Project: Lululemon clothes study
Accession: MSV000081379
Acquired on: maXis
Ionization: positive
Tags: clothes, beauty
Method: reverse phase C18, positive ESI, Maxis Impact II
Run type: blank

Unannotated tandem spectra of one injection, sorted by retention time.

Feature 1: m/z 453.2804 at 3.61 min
strong (>30%): 451.2664 453.2819
medium (5-30%): 125.0701 151.0376 151.1134 159.0789 161.1351 173.0599 181.0863 183.1002 185.1366 225.0871 229.0814 245.1383 298.1733 308.1814 309.1564 317.1140 333.1455 400.2384 412.2112 433.2495

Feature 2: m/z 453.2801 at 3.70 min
strong (>30%): 451.2628 453.2827
medium (5-30%): 85.0654 87.0495 89.0602 99.0515 123.0457 131.0853 141.0611 164.0812 166.1258 171.0802 186.1056 221.1373 249.1495 251.1212 279.1444 353.1985 353.2321 402.2258 419.3304 433.2513

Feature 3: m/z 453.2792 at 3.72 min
strong (>30%): 451.2292 451.2668 453.2797
medium (5-30%): 107.0494 121.0650 123.0777 162.0719 165.1439 183.1036 197.0862 197.1366 203.1117 211.0930 225.0394 255.0683 257.0728 267.1413 295.1892 309.1636 317.0924 393.2191 436.2715

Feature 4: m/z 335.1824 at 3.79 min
strong (>30%): 335.1822
medium (5-30%): 115.0756 147.1203 159.1115 167.0609 170.1199 176.1121 179.1085 195.1032 202.0967 211.1188 212.1385 227.7389 228.0847 243.1376 253.1633 257.2513 273.1669 300.1951 317.2055 319.1449 333.1628

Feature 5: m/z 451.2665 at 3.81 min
strong (>30%): 449.2487 451.2631
medium (5-30%): 97.0674 109.0697 131.0849 133.1037 177.0913 179.0632 206.1368 211.1245 223.1187 235.1719 237.1139 251.1278 263.0878 263.1588 314.1519 327.1711 360.6770 407.1723 415.1808 433.2381

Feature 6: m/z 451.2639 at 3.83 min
strong (>30%): 449.2555 451.2675
medium (5-30%): 125.0947 157.1027 161.1176 167.0715 173.0889 207.1407 217.1513 240.1629 251.2660 275.1689 289.1337 329.1161 335.1817 359.2192 381.0439 413.2219 431.2382 433.2176 433.2523 449.3040

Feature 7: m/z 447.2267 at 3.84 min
strong (>30%): 107.0906 125.0970 163.0410 183.0480 207.1391 210.0884 218.1031 221.1182 221.1637 227.1268 237.1142 241.1051 245.1336 262.1716 265.1433 267.1641 293.1808 333.1712 411.1951 427.1832 429.2214 431.2353

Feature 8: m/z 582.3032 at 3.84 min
strong (>30%): 123.0495 136.0633 143.1024 148.0374 184.0409 184.0715 207.0989 225.0783 227.1416 237.1786 268.1676 271.1796 291.1215 316.1959 335.3011 379.1260 444.1256 527.3356 565.2012 579.2714 579.3544 582.3113

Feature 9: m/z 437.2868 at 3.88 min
strong (>30%): 435.2362 435.2730 437.2869
medium (5-30%): 95.0455 99.0871 101.0593 199.0257 205.1747 217.0867 217.1395 232.1360 312.0803 338.0856 365.0895 370.1028 400.7089 407.2131 418.2173 419.1993 420.2830 421.2232 429.1371

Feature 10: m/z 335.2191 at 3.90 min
strong (>30%): 127.0824 319.1931 335.2173
medium (5-30%): 109.0987 133.0828 137.0624 139.1137 145.0838 147.1226 149.0589 164.0704 168.0713 178.1156 181.1262 187.1277 201.0023 205.1228 211.0925 291.1853 333.1122 333.1718 333.1939

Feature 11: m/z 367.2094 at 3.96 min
strong (>30%): 367.2063
medium (5-30%): 113.0657 125.0586 143.1047 147.0722 154.1198 169.0878 170.1174 183.1032 185.1339 191.1404 194.0811 195.0963 209.0782 211.1740 243.1720 249.1208 315.1697 348.1076 351.2163 365.1755 365.2289

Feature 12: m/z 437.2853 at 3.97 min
strong (>30%): 437.2844
medium (5-30%): 101.0652 125.0567 125.0990 147.1155 175.1093 184.0920 185.0946 187.1116 196.0668 209.1557 219.1717 227.1022 257.0980 258.1158 299.2056 311.1202 355.1201 376.2808 418.2353 435.2470 435.2711

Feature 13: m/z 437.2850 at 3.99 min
strong (>30%): 435.2374 435.2718 437.2887
medium (5-30%): 103.0510 107.0865 115.0779 130.1316 131.0875 162.0948 163.1208 167.0715 169.1035 183.1424 209.1676 236.1541 263.1723 286.1717 323.1785 327.2222 373.1897 375.2778 379.2076

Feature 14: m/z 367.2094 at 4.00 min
strong (>30%): 367.2076
medium (5-30%): 95.0863 105.0703 111.0799 121.1023 133.1016 167.0690 175.1175 178.1188 185.1097 187.0983 199.1185 231.0754 248.2134 249.1524 267.1891 272.1086 291.1964 331.2005 333.2041 351.1763 365.2662

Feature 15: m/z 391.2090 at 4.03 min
strong (>30%): 391.2113
medium (5-30%): 111.1033 113.1403 125.8402 131.0833 135.0807 163.0883 163.1162 165.0934 167.0747 189.0900 195.0653 219.1758 245.1413 270.1289 303.1436 309.6622 342.0862 371.2061 373.1986 373.2376 389.2749

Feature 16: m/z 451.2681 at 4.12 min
strong (>30%): 449.2509 451.2656
medium (5-30%): 99.0415 123.0540 125.0937 133.1040 137.0968 163.1107 185.1314 195.0962 211.0961 227.1276 251.1249 310.1752 335.1862 415.2376 415.2700 431.2291 433.2499 434.2608 435.2786 436.2584

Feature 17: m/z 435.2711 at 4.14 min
strong (>30%): 435.2697
medium (5-30%): 97.0675 101.0633 139.0764 157.1109 167.1075 180.1176 192.0970 208.0371 208.0744 213.1058 279.1572 283.1945 291.2097 319.1514 327.2472 335.1844 336.1841 421.2363 421.2650 433.2204 433.2521

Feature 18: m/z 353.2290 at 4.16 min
strong (>30%): 353.2287
medium (5-30%): 101.0592 114.0865 137.1035 151.0792 160.0348 171.0954 173.1333 191.1378 193.1278 211.1131 219.0981 224.1559 235.1219 261.1148 263.1687 273.1440 277.2107 294.1771 295.1411 338.2302 351.2766

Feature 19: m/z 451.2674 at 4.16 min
strong (>30%): 449.2486 451.2678
medium (5-30%): 93.0716 111.0839 113.0995 124.0455 189.1275 197.1420 207.1045 207.1246 214.1214 280.1528 289.0793 345.2153 347.1458 360.3143 366.1974 375.2657 395.2301 429.2523 431.2404 433.2491

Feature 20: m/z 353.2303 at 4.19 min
strong (>30%): 351.1764 351.2101 353.2300
medium (5-30%): 118.0666 126.0969 129.0932 155.0932 161.0975 167.0690 167.1025 173.0968 174.0887 195.1454 203.1545 212.1100 226.1074 277.1812 333.2188 336.2319 337.1272 351.1316 351.2554

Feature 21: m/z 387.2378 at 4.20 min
strong (>30%): 135.0803 155.1095 164.1169 175.1123 191.0718 194.0730 207.1478 207.1667 211.1308 219.1044 224.1592 229.1481 235.0951 253.1670 263.2337 283.2048 307.0979 311.2157 351.2547 353.2506 369.3067 370.1863

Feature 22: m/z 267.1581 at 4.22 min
strong (>30%): 267.1553
medium (5-30%): 107.0699 124.0854 125.0924 127.0773 129.0613 142.1225 143.1213 151.0767 153.0955 171.1189 206.1541 207.1074 209.1184 231.1417 244.0360 249.1532 250.1496 250.1842 251.1945 255.1191 256.1348

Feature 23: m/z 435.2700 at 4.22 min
strong (>30%): 433.2534 435.2689
medium (5-30%): 135.0800 161.0587 167.1177 173.1018 181.0943 210.1507 223.1671 224.1559 225.0841 225.1140 235.1005 235.1433 261.1534 309.1564 327.6975 333.1620 360.0838 377.2153 419.2344 433.2120

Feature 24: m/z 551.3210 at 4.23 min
strong (>30%): 101.0632 111.0398 184.0697 237.1202 245.0419 295.0796 333.1612 335.1871 379.1994 436.2397 549.2996
medium (5-30%): 95.0454 123.0804 196.0726 261.0601 265.1089 323.1530 351.1497 417.2035 477.2465 526.9922 548.2911

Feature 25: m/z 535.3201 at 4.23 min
strong (>30%): 295.1154 533.3187 535.3217
medium (5-30%): 89.0600 109.0677 125.0991 149.0957 162.0718 167.0816 173.0768 189.1220 207.0329 265.1236 335.1815 343.2164 347.1791 380.2044 419.2367 477.2963 499.2921 519.3278 533.2727

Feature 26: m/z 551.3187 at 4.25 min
strong (>30%): 125.0992 126.1035 149.0909 175.0384 293.2116 311.1804 433.2186 548.3136 549.3017 551.3210
medium (5-30%): 91.0582 109.1031 124.0856 139.1164 147.1157 160.1055 249.1303 283.1611 314.2195 322.1946 335.1717 337.1745

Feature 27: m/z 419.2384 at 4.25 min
strong (>30%): 229.1389 419.2401
medium (5-30%): 103.0409 125.0989 163.0724 191.0634 195.1759 211.1480 217.0926 230.1710 233.0804 240.1784 242.1205 245.1457 247.1540 257.1304 271.2256 293.1093 368.2548 372.1093 410.1360 417.2225

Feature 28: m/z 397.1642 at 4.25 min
strong (>30%): 175.0398 245.1184 397.1642
medium (5-30%): 135.0813 138.1012 146.0380 163.0410 187.0384 196.1062 205.0516 208.1492 233.1719 243.2125 246.0782 255.1957 309.1077 327.0854 328.0079 351.1761 361.2341 379.1920 395.1711

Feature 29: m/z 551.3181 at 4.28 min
strong (>30%): 184.0721 225.0902 335.1795 393.1979 422.2628 549.3077 551.3178
medium (5-30%): 113.0276 165.0799 167.0971 170.1174 258.0987 263.2108 267.1282 290.1472 306.1281 349.2008 433.2142 433.2681 477.2814 535.3214 549.2579

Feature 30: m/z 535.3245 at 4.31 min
strong (>30%): 533.3152 535.3207
medium (5-30%): 85.0670 97.0576 107.0843 181.0514 237.1416 239.1291 275.1290 291.1926 293.1738 295.2353 338.2372 365.2339 460.1140 477.2809 511.2480 517.2588 517.3145 519.3358 519.4896 533.2607
